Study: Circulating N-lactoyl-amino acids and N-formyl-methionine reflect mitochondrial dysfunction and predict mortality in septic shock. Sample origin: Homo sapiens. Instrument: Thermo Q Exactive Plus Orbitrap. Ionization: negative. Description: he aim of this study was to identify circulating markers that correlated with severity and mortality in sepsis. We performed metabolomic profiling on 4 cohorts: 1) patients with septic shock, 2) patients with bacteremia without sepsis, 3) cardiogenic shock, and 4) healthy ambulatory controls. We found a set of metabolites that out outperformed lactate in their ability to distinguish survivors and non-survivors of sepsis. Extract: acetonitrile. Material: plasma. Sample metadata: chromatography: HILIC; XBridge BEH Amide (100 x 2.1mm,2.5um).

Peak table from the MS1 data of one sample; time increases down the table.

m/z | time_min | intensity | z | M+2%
171.027 | 4.11 | 9.2e5 | - | -
328.140 | 4.11 | 9.0e5 | - | -
360.077 | 4.11 | 7.7e5 | - | -
263.092 | 4.11 | 6.8e5 | - | -
428.157 | 4.11 | 6.2e5 | - | -
288.986 | 4.11 | 5.4e5 | - | -
222.030 | 4.11 | 3.9e5 | - | -
424.151 | 4.11 | 3.8e5 | - | -
276.077 | 4.11 | 3.6e5 | - | -
270.975 | 4.11 | 3.1e5 | - | -
153.042 | 4.11 | 3.0e5 | - | -
269.088 | 4.11 | 3.0e5 | - | -
359.080 | 4.11 | 2.8e5 | - | -
291.996 | 4.11 | 2.8e5 | - | -
333.119 | 4.11 | 2.7e5 | - | -
227.032 | 4.11 | 2.5e5 | - | -
246.075 | 4.11 | 2.2e5 | - | -
279.088 | 4.11 | 2.0e5 | - | -
220.022 | 4.11 | 1.6e5 | - | -
293.033 | 4.11 | 1.6e5 | - | -
287.990 | 4.11 | 1.5e5 | - | -
146.983 | 4.11 | 1.5e5 | - | -
276.084 | 4.11 | 1.3e5 | - | -
273.986 | 4.11 | 1.3e5 | - | -
269.979 | 4.11 | 8.8e4 | - | -
350.146 | 4.13 | 1.1e6 | - | -
115.020 | 4.13 | 1.0e6 | - | -
185.076 | 4.13 | 6.8e5 | - | -
93.039 | 4.13 | 6.8e5 | - | -
74.024 | 4.13 | 5.1e5 | - | -
207.058 | 4.13 | 5.0e5 | - | -
118.031 | 4.13 | 4.7e5 | - | -
356.070 | 4.13 | 4.2e5 | - | -
114.024 | 4.13 | 3.2e5 | - | -
174.077 | 4.13 | 1.9e5 | - | -
217.012 | 4.13 | 1.7e5 | - | -
133.031 | 4.13 | 1.3e5 | - | -
273.075 | 4.13 | 1.2e5 | - | -
262.986 | 4.13 | 1.2e5 | - | -
272.098 | 4.13 | 1.0e5 | - | -
293.176 | 4.13 | 9.3e4 | - | -
195.066 | 4.13 | 8.4e4 | - | -
244.036 | 4.15 | 1.1e6 | - | -
207.077 | 4.15 | 9.9e5 | 1 | -
89.015 | 4.15 | 8.0e5 | - | -
89.034 | 4.15 | 7.9e5 | - | -
160.040 | 4.15 | 7.3e5 | - | -
89.032 | 4.15 | 7.1e5 | - | -
204.030 | 4.15 | 6.9e5 | - | -
106.050 | 4.15 | 5.9e5 | - | -
259.013 | 4.15 | 5.1e5 | - | -
328.151 | 4.15 | 5.0e5 | - | -
268.080 | 4.15 | 4.9e5 | - | -
314.100 | 4.15 | 4.4e5 | - | -
391.028 | 4.15 | 3.2e5 | - | -
196.082 | 4.15 | 2.8e5 | - | -
309.086 | 4.15 | 2.4e5 | - | -
205.078 | 4.15 | 2.2e5 | - | -
144.045 | 4.15 | 2.0e5 | - | -
117.034 | 4.15 | 1.5e5 | - | -
238.055 | 4.15 | 1.2e5 | - | -
199.170 | 4.15 | 9.6e4 | - | -
203.071 | 4.17 | 9.8e5 | - | -
117.056 | 4.17 | 6.0e5 | - | -
235.039 | 4.17 | 5.0e5 | - | -
202.068 | 4.17 | 4.5e5 | - | -
627.375 | 4.17 | 3.1e5 | - | -
144.067 | 4.17 | 2.8e5 | - | -
215.054 | 4.17 | 2.5e5 | - | -
208.059 | 4.17 | 2.4e5 | - | -
324.097 | 4.17 | 2.4e5 | - | -
235.045 | 4.17 | 1.9e5 | - | -
146.061 | 4.17 | 1.7e5 | - | -
176.002 | 4.17 | 1.6e5 | - | -
209.067 | 4.17 | 1.1e5 | - | -
192.998 | 4.17 | 1.1e5 | - | -
280.071 | 4.19 | 9.7e5 | - | -
244.094 | 4.19 | 7.4e5 | - | -
147.066 | 4.19 | 4.3e5 | - | -
202.072 | 4.19 | 3.5e5 | - | -
154.062 | 4.19 | 3.0e5 | - | -
282.068 | 4.19 | 2.6e5 | - | -
331.033 | 4.19 | 9.6e4 | - | -
154.012 | 4.19 | 7.0e4 | - | -
116.972 | 4.21 | 2.2e5 | - | -
221.006 | 4.21 | 2.1e5 | - | -
156.012 | 4.21 | 1.1e5 | - | -
171.103 | 4.21 | 6.6e4 | - | -
132.027 | 4.21 | 5.5e4 | - | -
298.141 | 4.23 | 1.2e6 | 1 | -
99.009 | 4.23 | 1.1e6 | - | -
116.072 | 4.23 | 1.1e6 | - | -
286.062 | 4.23 | 8.2e5 | - | -
387.074 | 4.23 | 7.2e5 | - | -
173.057 | 4.23 | 5.3e5 | - | -
289.072 | 4.23 | 4.6e5 | - | -
167.013 | 4.23 | 4.6e5 | - | -
288.966 | 4.23 | 4.0e5 | - | -
246.999 | 4.23 | 2.6e5 | - | -
309.100 | 4.23 | 1.8e5 | - | -
383.192 | 4.23 | 1.8e5 | - | -
223.097 | 4.23 | 1.5e5 | - | -
131.071 | 4.23 | 8.1e4 | - | -
292.018 | 4.23 | 8.0e4 | - | -
134.054 | 4.23 | 7.9e4 | - | -
114.936 | 4.23 | 6.5e4 | - | -
220.887 | 4.23 | 5.3e4 | - | -
174.017 | 4.25 | 9.9e5 | - | -
254.016 | 4.25 | 7.5e5 | 2 | -
379.088 | 4.25 | 6.2e5 | - | -
212.091 | 4.25 | 4.5e5 | - | -
159.077 | 4.25 | 4.3e5 | - | -
131.084 | 4.25 | 4.2e5 | - | -
190.072 | 4.25 | 4.1e5 | - | -
215.073 | 4.25 | 4.0e5 | - | -
293.014 | 4.25 | 3.3e5 | - | -
509.039 | 4.25 | 2.6e5 | - | -
339.166 | 4.25 | 2.0e5 | - | -
161.082 | 4.25 | 1.8e5 | - | -
162.049 | 4.25 | 1.4e5 | - | -
170.081 | 4.25 | 1.1e5 | - | -
294.156 | 4.25 | 1.1e5 | - | -
157.051 | 4.25 | 8.6e4 | - | -
220.976 | 4.25 | 7.9e4 | - | -
279.233 | 4.25 | 6.7e4 | - | -
186.052 | 4.27 | 4.1e5 | - | -
295.140 | 4.27 | 2.7e5 | - | -
182.049 | 4.27 | 1.8e5 | - | -
219.087 | 4.27 | 1.5e5 | - | -
126.017 | 4.27 | 1.0e5 | - | -
229.048 | 4.27 | 9.3e4 | - | -
143.071 | 4.27 | 8.8e4 | - | -
115.921 | 4.27 | 7.7e4 | - | -
125.036 | 4.27 | 6.9e4 | - | -
284.125 | 4.27 | 6.6e4 | - | -
84.029 | 4.27 | 6.0e4 | - | -
74.033 | 4.27 | 5.8e4 | - | -
233.078 | 4.29 | 9.2e5 | - | -
143.046 | 4.29 | 5.7e5 | - | -
119.045 | 4.29 | 3.4e5 | - | -
253.050 | 4.29 | 2.1e5 | - | -
296.074 | 4.29 | 1.9e5 | - | -
210.089 | 4.29 | 1.7e5 | - | -
203.092 | 4.29 | 1.1e5 | - | -
157.087 | 4.29 | 8.3e4 | - | -
317.039 | 4.29 | 7.8e4 | - | -
280.097 | 4.29 | 6.4e4 | - | -
140.035 | 4.29 | 5.5e4 | - | -
265.044 | 4.31 | 7.2e5 | 1 | -
301.021 | 4.31 | 6.7e5 | 1 | 34
203.056 | 4.31 | 6.7e5 | - | -
217.053 | 4.31 | 6.4e5 | - | -
103.015 | 4.31 | 5.7e5 | - | -
356.099 | 4.31 | 5.2e5 | - | -
306.058 | 4.31 | 5.0e5 | 1 | -
509.114 | 4.31 | 4.8e5 | 1 | -
91.051 | 4.31 | 4.6e5 | - | -
325.066 | 4.31 | 2.7e5 | - | -
220.063 | 4.31 | 2.4e5 | - | -
279.039 | 4.31 | 1.9e5 | - | -
433.110 | 4.31 | 1.5e5 | - | -
159.030 | 4.31 | 1.5e5 | - | -
231.068 | 4.31 | 1.4e5 | - | -
347.047 | 4.31 | 1.4e5 | - | -
216.056 | 4.31 | 1.1e5 | - | -
166.984 | 4.31 | 1.1e5 | - | -
110.025 | 4.31 | 1.1e5 | - | -
328.040 | 4.31 | 1.1e5 | - | -
452.129 | 4.31 | 9.2e4 | - | -
143.108 | 4.31 | 9.0e4 | - | -
327.045 | 4.31 | 8.5e4 | - | -
523.109 | 4.31 | 7.5e4 | - | -
294.994 | 4.31 | 7.2e4 | - | -
219.066 | 4.31 | 7.1e4 | - | -
317.069 | 4.31 | 6.5e4 | - | -
383.024 | 4.31 | 5.6e4 | - | -
115.051 | 4.31 | 5.1e4 | - | -
177.128 | 4.31 | 4.9e4 | - | -
227.023 | 4.33 | 9.2e5 | 1 | 6
379.034 | 4.33 | 5.3e5 | - | -
244.060 | 4.33 | 3.4e5 | - | -
574.092 | 4.33 | 3.2e5 | 1 | -
251.114 | 4.33 | 3.1e5 | - | -
327.024 | 4.33 | 3.1e5 | - | -
294.113 | 4.33 | 2.2e5 | 2 | -
168.013 | 4.33 | 2.1e5 | - | -
435.090 | 4.33 | 1.9e5 | - | -
363.105 | 4.33 | 1.7e5 | - | -
401.016 | 4.33 | 1.6e5 | - | -
410.060 | 4.33 | 1.2e5 | - | -
183.041 | 4.33 | 1.2e5 | - | -
329.021 | 4.33 | 1.1e5 | - | -
580.113 | 4.33 | 1.1e5 | - | -
271.155 | 4.33 | 8.1e4 | - | -
118.041 | 4.33 | 7.0e4 | - | -
368.050 | 4.33 | 6.0e4 | - | -
360.998 | 4.33 | 5.3e4 | - | -
342.988 | 4.33 | 5.2e4 | - | -
131.091 | 4.34 | 1.0e6 | - | -
427.086 | 4.34 | 7.9e5 | - | -
